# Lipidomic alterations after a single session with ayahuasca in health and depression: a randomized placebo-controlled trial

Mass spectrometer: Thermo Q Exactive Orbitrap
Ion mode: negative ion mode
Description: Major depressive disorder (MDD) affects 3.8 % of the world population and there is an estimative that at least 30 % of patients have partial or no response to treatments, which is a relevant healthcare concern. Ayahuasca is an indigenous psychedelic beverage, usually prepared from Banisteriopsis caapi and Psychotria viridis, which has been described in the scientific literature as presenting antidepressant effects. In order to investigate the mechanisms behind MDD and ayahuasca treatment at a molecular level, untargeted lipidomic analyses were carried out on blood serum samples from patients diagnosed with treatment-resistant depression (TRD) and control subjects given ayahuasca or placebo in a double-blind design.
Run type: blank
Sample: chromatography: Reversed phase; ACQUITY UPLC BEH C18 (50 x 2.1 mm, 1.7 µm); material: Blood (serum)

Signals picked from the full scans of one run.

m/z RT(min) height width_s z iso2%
294.888 10.53 3.4e5 21 - -
442.980 10.53 3.1e5 21 - -
101.061 10.53 3.0e5 6 - -
150.002 10.53 2.8e5 7 - -
402.000 10.53 2.6e5 17 - -
430.836 10.53 2.3e5 11 - -
124.849 10.53 2.1e5 6 - -
375.294 10.55 4.1e5 39 - -
300.081 10.55 3.6e5 30 - -
602.310 10.55 2.8e5 14 - -
592.921 10.55 2.8e5 11 - -
328.885 10.56 3.6e5 26 - -
290.883 10.56 3.5e5 36 - -
495.337 10.56 2.8e5 5 - -
568.948 10.56 2.2e5 6 - -
769.367 10.57 4.1e5 14 - -
284.030 10.57 3.9e5 54 - -
301.011 10.57 3.8e5 31 - -
621.474 10.57 3.6e5 7 - -
621.208 10.57 3.5e5 19 - -
684.598 10.57 3.4e5 4 - -
487.290 10.57 3.3e5 20 - -
216.918 10.57 2.8e5 47 - -
287.912 10.57 2.8e5 24 - -
561.326 10.57 2.5e5 5 - -
397.931 10.57 2.4e5 5 - -
418.955 10.57 2.1e5 13 - -
572.877 10.58 4.1e5 31 - -
707.656 10.58 3.4e5 6 - -
464.016 10.58 3.1e5 9 - -
253.217 10.58 2.6e5 6 - -
371.207 10.58 2.0e5 5 - -
373.010 10.59 3.9e5 17 - -
572.823 10.59 3.2e5 18 - -
333.155 10.59 2.9e5 5 - -
185.118 10.59 2.8e5 6 - -
334.938 10.59 2.7e5 29 - -
343.176 10.59 1.9e5 8 - -
563.279 10.61 3.7e5 15 - -
259.155 10.61 3.5e5 13 - -
156.944 10.62 4.1e5 31 - -
336.952 10.62 4.0e5 23 - -
328.959 10.62 3.6e5 44 - -
314.873 10.62 2.5e5 9 - -
300.912 10.62 2.4e5 6 - -
459.327 10.63 3.3e5 30 - -
141.062 10.63 3.2e5 48 - -
457.999 10.64 4.0e5 51 - -
285.026 10.64 3.7e5 47 - -
801.263 10.64 3.3e5 4 - -
217.088 10.64 3.1e5 46 - -
391.306 10.64 3.0e5 8 - -
174.992 10.64 2.9e5 28 - -
378.985 10.64 2.9e5 22 - -
550.840 10.65 3.8e5 31 - -
465.431 10.65 3.3e5 15 - -
676.292 10.65 2.7e5 6 - -
403.234 10.65 2.3e5 8 - -
289.130 10.65 2.0e5 8 - -
608.453 10.66 3.7e5 3 - -
358.962 10.66 3.1e5 10 - -
323.220 10.66 3.1e5 18 - -
369.301 10.66 2.9e5 20 - -
689.309 10.66 2.3e5 10 - -
552.365 10.66 2.2e5 4 - -
483.001 10.68 3.8e5 6 - -
585.332 10.68 3.4e5 11 - -
140.972 10.68 2.8e5 80 - -
355.011 10.69 4.0e5 48 - -
338.913 10.69 3.8e5 28 - -
869.675 10.69 3.5e5 30 - -
353.929 10.69 3.4e5 26 - -
285.207 10.69 2.7e5 6 - -
466.471 10.69 2.6e5 9 - -
407.283 10.70 2.9e5 16 - -
209.969 10.70 2.4e5 13 - -
301.077 10.70 2.3e5 8 - -
252.979 10.71 3.6e5 55 - -
327.254 10.71 2.9e5 16 - -
478.986 10.71 2.9e5 18 - -
639.265 10.72 3.1e5 27 - -
306.027 10.73 3.7e5 71 - -
750.304 10.73 3.6e5 20 - -
350.948 10.73 3.5e5 14 - -
472.917 10.73 3.1e5 12 - -
141.024 10.73 3.0e5 6 - -
761.703 10.73 3.0e5 11 - -
309.205 10.73 2.6e5 8 - -
156.005 10.73 2.5e5 11 - -
327.145 10.73 2.2e5 6 - -
204.000 10.75 2.8e5 15 - -
294.888 10.76 3.2e5 12 - -
362.982 10.76 2.8e5 13 - -
377.967 10.76 2.6e5 5 - -
459.260 10.76 2.5e5 6 - -
315.181 10.76 2.2e5 4 - -
101.061 10.76 2.2e5 7 - -
715.587 10.76 1.9e5 4 - -
511.331 10.77 4.1e5 21 - -
396.393 10.77 3.5e5 5 - -
